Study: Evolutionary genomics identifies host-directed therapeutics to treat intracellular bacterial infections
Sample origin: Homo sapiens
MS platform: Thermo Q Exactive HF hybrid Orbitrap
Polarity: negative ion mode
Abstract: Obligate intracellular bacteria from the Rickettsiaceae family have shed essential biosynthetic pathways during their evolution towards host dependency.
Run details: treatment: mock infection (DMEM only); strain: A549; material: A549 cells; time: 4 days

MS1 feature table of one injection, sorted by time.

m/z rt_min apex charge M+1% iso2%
948.7896 11.52 4.8e5 - - -
340.2115 11.52 2.1e5 - - -
975.8077 11.52 3.3e5 1 44 -
949.7909 11.54 3.9e5 1 37 -
947.7868 11.54 2.7e5 - - -
921.7710 11.54 2.5e5 - - -
873.7044 11.54 2.3e5 - - -
974.8050 11.55 5.2e5 - - -
936.7320 11.56 1.9e5 - - -
1000.8207 11.62 3.3e5 - - -
447.2712 11.63 2.0e5 - - -
1026.8363 11.65 3.4e5 1 85 -
1076.8508 11.65 1.8e5 1 76 -
993.8724 11.65 5.0e5 - - -
976.8566 11.65 2.3e5 1 48 -
979.8570 11.67 4.7e5 1 70 21
1052.8518 11.67 3.2e5 - - -
994.8757 11.67 3.0e5 1 44 -
1003.8116 11.69 2.1e5 - - -
1053.8549 11.70 1.9e5 1 51 -
243.9529 11.73 3.9e5 - - -
920.7146 11.76 3.9e5 - - -
919.7123 11.79 5.4e5 - - -
921.7148 11.79 2.2e5 1 48 -
934.7302 11.80 8.6e5 1 60 -
393.1720 11.82 5.1e5 - - -
933.7279 11.83 1.1e6 - - -
340.2116 11.83 1.9e5 - - -
976.8207 11.84 4.5e5 - - -
472.2403 11.84 4.3e5 - - -
975.8180 11.86 2.4e5 - - -
1002.8304 11.86 6.4e5 1 72 -
1028.8519 11.86 6.0e5 1 73 37
977.8211 11.87 3.0e5 1 54 -
874.7078 11.88 1.9e5 - - -
369.1273 11.90 2.3e5 - - -
586.3276 11.91 2.5e5 1 38 -
407.1875 11.92 4.7e5 - - -
1078.8661 11.92 2.3e5 1 89 -
1054.8668 11.93 5.5e5 - - -
1104.8827 11.93 2.9e5 1 61 -
609.5582 11.93 2.7e5 - - -
519.1497 11.93 1.9e5 - - -
449.3127 11.93 1.7e6 - - -
519.4063 11.93 6.9e5 - - -
368.2425 11.93 4.2e5 - - -
1027.8473 11.93 2.4e5 - - -
581.5271 11.94 2.7e5 - - -
637.5053 11.94 2.4e5 1 49 -
1003.8098 11.95 5.6e5 - - -
1080.8825 11.96 4.2e5 1 68 -
616.5429 11.96 2.1e5 - - -
366.2262 11.96 2.1e5 - - -
1016.8513 11.96 1.9e5 1 70 -
1106.8965 11.97 2.9e5 1 72 -
596.5464 11.97 2.7e5 - - -
977.7636 11.97 2.2e5 - - -
350.1255 11.98 3.8e5 - - -
942.7862 11.98 2.5e5 - - -
508.3762 11.98 2.5e5 1 47 -
993.6943 11.98 1.9e5 - - -
706.5576 11.98 1.9e5 - - -
1036.8564 11.98 1.8e5 1 81 -
450.3153 11.99 6.0e5 - - -
778.5963 11.99 4.1e5 - - -
624.5775 11.99 2.8e5 - - -
1092.8562 11.99 2.5e5 - - -
588.5118 11.99 2.2e5 - - -
978.7660 11.99 1.9e5 1 90 60
366.2706 11.99 1.8e5 - - -
445.3540 12.00 3.7e5 - - -
988.7959 12.00 3.5e5 1 53 -
520.4096 12.00 2.8e5 - - -
672.4168 12.00 2.1e5 - - -
1132.9132 12.00 2.1e5 - - -
1001.8076 12.01 1.7e6 1 76 -
301.7939 12.01 2.8e5 - - -
1004.8551 12.01 1.1e6 1 65 28
1003.8520 12.01 3.9e5 - - -
423.4210 12.02 2.6e5 - - -
763.5779 12.02 2.5e5 1 57 -
1013.8767 12.02 2.4e5 1 79 -
620.4647 12.02 2.1e5 - - -
1056.8808 12.03 1.2e6 1 72 -
323.2204 12.03 3.3e5 - - -
978.8354 12.03 2.6e5 1 68 -
977.8328 12.03 2.4e5 - - -
675.3908 12.03 2.0e5 - - -
894.6848 12.03 1.8e5 - - -
819.6407 12.04 1.2e6 1 69 28
777.5936 12.04 6.8e5 - - -
987.7922 12.04 4.1e5 - - -
622.4780 12.04 2.5e5 - - -
705.5533 12.04 4.3e5 - - -
805.6250 12.04 4.2e5 1 64 -
507.3753 12.05 8.2e5 - - -
443.2835 12.05 2.2e5 - - -
369.2408 12.06 5.4e5 - - -
1082.8979 12.06 6.1e5 1 66 -
850.6361 12.06 2.1e5 - - -
651.6059 12.06 1.9e5 - - -
367.2441 12.07 1.4e6 - - -
892.6830 12.07 8.0e5 - - -
1108.9130 12.07 3.4e5 1 83 -
1044.8836 12.07 2.9e5 1 64 -
759.6184 12.07 2.8e5 - - -
822.6138 12.07 2.4e5 1 68 -
1224.9165 12.07 2.3e5 - - -
613.5243 12.07 1.9e5 - - -
623.5740 12.08 5.8e5 - - -
577.4152 12.08 3.3e5 - - -
831.6585 12.08 2.7e5 - - -
271.2280 12.08 2.4e5 - - -
421.2032 12.08 2.3e5 - - -
779.5961 12.08 2.1e5 - - -
1018.8681 12.08 2.1e5 1 52 -
245.8947 12.08 2.1e5 - - -
595.5428 12.09 5.7e5 - - -
941.7821 12.09 3.5e5 - - -
962.8423 12.09 1.9e5 - - -
1064.8878 12.09 4.9e5 1 87 -
405.3041 12.09 2.9e5 - - -
1133.9082 12.10 6.2e5 1 97 58
587.5083 12.10 4.0e5 - - -
615.5399 12.10 3.8e5 - - -
654.5406 12.10 2.3e5 1 38 -
283.2568 12.11 2.8e5 - - -
1038.8709 12.11 2.0e5 - - -
464.3306 12.12 1.7e6 - - -
394.2630 12.12 9.9e5 1 29 -
393.2954 12.12 6.6e5 - - -
403.3069 12.12 3.8e5 - - -
394.2881 12.12 2.7e5 - - -
891.6806 12.12 1.1e6 - - -
352.2130 12.12 1.0e6 - - -
1031.8816 12.12 6.9e5 - - -
233.1544 12.12 6.9e5 - - -
1006.8672 12.12 5.8e5 1 59 29
395.3894 12.12 5.2e5 - - -
420.3232 12.12 4.7e5 - - -
1005.8643 12.12 4.1e5 - - -
849.6334 12.12 3.8e5 - - -
1041.9080 12.12 3.0e5 1 69 -
407.1693 12.12 2.0e5 - - -
1084.9133 12.13 7.2e5 1 57 -
619.4626 12.13 3.7e5 - - -
239.2014 12.13 2.5e5 - - -
680.5562 12.13 2.4e5 - - -
1222.9114 12.14 3.5e5 - - -
301.7951 12.14 3.0e5 - - -
652.5250 12.14 2.3e5 - - -
225.9263 12.14 1.9e5 - - -
893.6828 12.14 3.9e5 - - -
1110.9279 12.14 3.4e5 1 91 -
1282.9344 12.14 1.9e5 - - -
1043.8552 12.14 1.8e5 - - -
1136.9486 12.15 2.6e5 - - -
708.5283 12.15 2.2e5 - - -
1164.8992 12.15 2.2e5 1 71 -
1163.8964 12.15 1.8e5 - - -
228.0697 12.16 4.2e5 - - -
1223.9162 12.16 3.8e5 - - -
1046.8998 12.16 2.4e5 - - -
561.3044 12.16 1.9e5 - - -
1059.8321 12.17 6.6e5 1 90 49
1013.8215 12.17 5.5e5 1 78 53
516.4064 12.17 4.7e5 - - -
1262.0100 12.17 3.6e5 1 109 50
1098.8776 12.17 2.5e5 - - -
353.3425 12.17 2.4e5 - - -
1077.8362 12.17 2.3e5 1 41 -
1187.9718 12.17 1.8e5 - - -
367.3581 12.17 9.4e5 - - -
531.4697 12.17 8.3e5 1 15 -
223.9843 12.17 4.8e5 - - -
1092.9183 12.17 3.5e5 1 83 -
269.2124 12.17 3.0e5 - - -
1294.9490 12.17 2.3e5 1 104 72
1191.9256 12.17 2.2e5 - - -
1145.9249 12.17 2.2e5 - - -
311.2059 12.17 2.1e5 - - -
243.8991 12.18 5.8e5 - - -
1066.9022 12.18 3.9e5 1 72 -
1091.8515 12.18 2.8e5 - - -
285.2707 12.18 2.5e5 - - -
1086.9292 12.19 8.5e5 1 89 -
533.4224 12.19 2.6e5 - - -
307.0777 12.19 2.1e5 - - -
1099.8792 12.19 2.1e5 - - -
1060.9137 12.19 1.2e6 1 65 30
1112.9448 12.19 3.5e5 1 68 -
368.3615 12.19 2.8e5 - - -
1093.8520 12.19 2.1e5 - - -
270.2521 12.19 2.1e5 - - -
1034.8979 12.20 4.4e5 1 69 35
527.4476 12.20 3.6e5 - - -
418.3258 12.20 2.0e5 - - -
310.2025 12.21 1.1e6 - - -
297.2434 12.21 6.4e5 - - -
381.3739 12.21 4.5e5 - - -
465.3262 12.21 4.0e5 1 39 -
301.7888 12.21 3.4e5 - - -
1138.9597 12.21 2.4e5 1 52 -
397.3322 12.21 2.4e5 - - -
305.2156 12.21 2.2e5 - - -
1208.9435 12.21 1.8e5 - - -
279.2330 12.22 1.4e6 1 22 -
241.2171 12.22 7.3e5 - - -
227.2013 12.22 7.2e5 - - -
269.2487 12.22 7.1e5 - - -
339.3267 12.22 3.2e5 - - -
405.2680 12.22 2.9e5 - - -
1068.9162 12.22 2.6e5 1 75 -
1247.9277 12.22 2.4e5 - - -
1205.8815 12.22 2.1e5 - - -
508.3760 12.22 2.0e5 - - -
1044.9192 12.22 2.0e5 - - -
1102.8806 12.22 9.4e5 - - -
292.1920 12.22 7.4e5 - - -
267.2331 12.22 6.9e5 1 21 -
1018.9040 12.22 3.3e5 1 85 -
425.3640 12.22 2.5e5 - - -
396.3927 12.22 2.0e5 - - -
274.1814 12.22 1.9e5 - - -
607.4589 12.22 1.9e5 - - -
337.3113 12.22 1.9e5 - - -
1055.8685 12.23 8.3e5 - - -
221.1543 12.23 7.6e5 - - -
1205.9515 12.23 5.6e5 1 85 63
309.2800 12.23 4.2e5 - - -
1317.0789 12.23 3.8e5 - - -
389.2913 12.23 3.8e5 - - -
1094.9338 12.23 2.7e5 1 67 68
1485.2269 12.23 2.6e5 - - -
1266.9119 12.23 2.4e5 1 91 -
1070.9312 12.23 2.1e5 - - -
1309.9597 12.23 1.9e5 - - -
1119.8855 12.24 4.6e5 1 66 35
621.4749 12.24 4.5e5 - - -
1140.9743 12.24 2.7e5 1 74 -
1101.8781 12.24 1.1e6 - - -
1103.8806 12.24 5.7e5 - - -
1114.9595 12.24 4.2e5 1 82 -
311.2956 12.24 3.7e5 - - -
441.2529 12.24 3.1e5 - - -
1265.9096 12.24 1.8e5 - - -
417.3228 12.25 6.5e5 - - -
226.0540 12.25 4.5e5 - - -
1088.9445 12.25 3.1e5 1 99 -
703.5530 12.25 2.7e5 - - -
1249.9988 12.25 2.5e5 - - -
1318.0767 12.25 2.4e5 - - -
293.1953 12.27 1.8e5 - - -
277.1810 12.28 4.8e5 - - -
235.1211 12.28 2.5e5 - - -
369.3010 12.28 2.5e5 - - -
1292.0264 12.28 1.9e5 - - -
1372.1388 12.29 5.4e5 - - -
1248.0018 12.29 4.5e5 1 88 -
1358.2151 12.29 3.4e5 1 81 49
295.2278 12.29 3.1e5 - - -
1142.9908 12.29 3.0e5 1 87 36
1248.9329 12.29 2.5e5 1 60 -
1331.0927 12.29 2.3e5 - - -
1348.1849 12.29 2.3e5 - - -
1375.2055 12.29 4.5e5 1 81 -
1372.2301 12.29 2.7e5 1 68 -
1307.9569 12.29 2.3e5 1 108 -
1116.9723 12.29 2.1e5 - - -
1350.1872 12.29 1.9e5 - - -
1370.1353 12.30 7.2e5 - - -
1328.0881 12.30 5.5e5 - - -
1251.9698 12.30 2.2e5 - - -
1233.9725 12.30 2.1e5 1 84 -
277.2173 12.30 1.9e5 - - -
1417.1447 12.30 1.9e5 - - -
1389.1171 12.31 3.7e5 - - -
1250.9507 12.31 2.3e5 - - -
1405.0815 12.31 2.0e5 - - -
623.4889 12.31 1.9e5 - - -
410.1619 12.32 7.5e5 - - -
459.3273 12.32 5.9e5 - - -
1316.0763 12.32 3.8e5 - - -
1433.1476 12.32 3.3e5 - - -
1258.0538 12.32 2.9e5 - - -
822.6148 12.32 2.3e5 - - -
1330.0912 12.32 3.6e5 - - -
1430.1651 12.33 5.5e5 - - -
417.2108 12.33 2.1e5 - - -
1426.2778 12.34 3.2e5 1 101 -
1443.2683 12.34 3.1e5 1 136 56
1187.9324 12.34 2.3e5 - - -
1484.2221 12.34 2.1e5 - - -
1440.2941 12.34 2.0e5 1 91 58
327.1906 12.34 1.9e5 - - -
1417.2505 12.34 1.8e5 1 84 -
1371.1382 12.34 7.7e5 - - -
460.3306 12.34 2.3e5 - - -
356.1717 12.35 4.2e5 - - -
1319.0475 12.35 2.7e5 - - -
1431.1680 12.36 5.9e5 1 67 -
1256.0492 12.36 3.4e5 1 113 -
1391.0939 12.36 2.7e5 - - -
1373.1393 12.36 2.4e5 - - -
1444.1781 12.37 1.9e5 - - -
1390.1159 12.37 2.6e5 - - -
1229.9794 12.37 2.3e5 - - -
1433.1387 12.38 3.9e5 - - -
1188.9341 12.38 2.3e5 - - -
1320.0468 12.39 2.5e5 1 75 -
1230.9821 12.39 2.5e5 1 59 -
1407.1098 12.39 2.1e5 1 99 72
1388.1154 12.40 3.5e5 - - -
373.1982 12.40 2.8e5 - - -
1392.0887 12.40 2.7e5 1 56 -
1442.1762 12.40 2.0e5 - - -
293.1431 12.41 2.5e5 - - -
313.1750 12.41 2.0e5 - - -
298.1564 12.41 5.5e5 - - -
309.1741 12.42 1.2e6 1 17 -
290.9689 12.42 4.6e5 - - -
397.1491 12.42 2.1e5 - - -
1329.0909 12.43 5.4e5 - - -
269.1313 12.43 3.1e5 - - -
279.1636 12.43 3.1e5 - - -
1443.1781 12.44 2.4e5 - - -
236.1052 12.45 7.9e5 - - -
508.3498 12.45 4.2e5 - - -
1434.1363 12.45 3.9e5 - - -
553.2668 12.45 2.1e5 - - -
323.1867 12.47 2.6e5 - - -
1435.1369 12.48 3.0e5 - - -
1406.1000 12.48 2.1e5 - - -
396.1461 12.49 9.1e5 - - -
397.2264 12.49 4.6e5 - - -
424.1778 12.49 4.4e5 - - -
327.1803 12.49 4.2e5 - - -
250.1448 12.49 2.1e5 - - -
301.7885 12.49 1.8e5 - - -
434.3386 12.50 1.3e6 1 16 -
340.2029 12.50 9.4e5 - - -
313.1645 12.50 4.0e5 - - -
326.1877 12.51 1.5e6 - - -
382.1307 12.51 3.9e5 - - -
355.1872 12.51 2.5e5 - - -
381.2317 12.51 2.5e5 - - -
231.9432 12.51 2.5e5 - - -
567.2824 12.51 2.1e5 - - -
341.1956 12.51 2.0e5 - - -
466.3034 12.51 1.8e5 - - -
353.2004 12.51 7.3e5 - - -
239.1287 12.54 2.4e5 - - -
312.1722 12.54 1.4e6 - - -
266.1514 12.54 4.1e5 - - -
353.2160 12.54 3.6e5 - - -
337.2055 12.55 3.7e5 - - -
291.2001 12.55 2.9e5 - - -
598.5173 12.55 2.4e5 - - -
626.5485 12.56 2.1e5 - - -
321.2104 12.56 1.9e5 - - -
1553.3048 12.56 1.9e5 - - -
497.1677 12.60 4.8e5 1 30 -
419.3200 12.62 1.6e6 - - -
481.3316 12.62 2.2e5 - - -
555.2211 12.63 2.4e5 1 33 -
263.9499 12.63 2.2e5 - - -
409.2912 12.63 1.9e5 - - -
289.0321 12.64 1.9e5 - - -
288.9954 12.66 4.3e5 - - -
243.9530 12.66 5.8e5 - - -
286.0000 12.66 2.1e5 - - -
288.0307 12.68 1.3e6 - - -
498.0608 12.68 3.2e5 1 35 -
258.9007 12.69 3.0e5 - - -
595.0484 12.70 2.3e5 1 53 25
274.0153 12.70 1.8e5 - - -
471.0417 12.71 2.2e5 1 39 50
436.0739 12.71 2.1e5 - - -
404.1049 12.72 3.4e5 1 14 -
377.0858 12.72 2.4e5 - - -
501.0925 12.72 2.0e5 - - -
341.1091 12.73 3.6e5 1 14 -
421.2998 12.73 3.1e5 - - -
257.9839 12.73 2.9e5 - - -
243.9679 12.73 2.9e5 - - -
407.2837 12.73 2.0e5 1 29 -
273.9790 12.73 1.6e6 1 10 -
232.9246 12.73 2.1e5 - - -
244.0648 12.74 1.2e6 1 10 5
358.1518 12.74 1.2e6 1 20 7
226.0904 12.74 9.0e5 1 8 -
298.1303 12.74 7.9e5 1 11 6
344.1359 12.74 6.1e5 1 18 6
316.1045 12.74 5.1e5 1 13 -
256.0833 12.74 4.9e5 - - -
230.0490 12.74 2.9e5 - - -
286.1120 12.74 2.9e5 1 15 -
403.0218 12.74 2.3e5 - - -
389.0066 12.74 2.1e5 - - -
302.0889 12.74 2.1e5 - - -
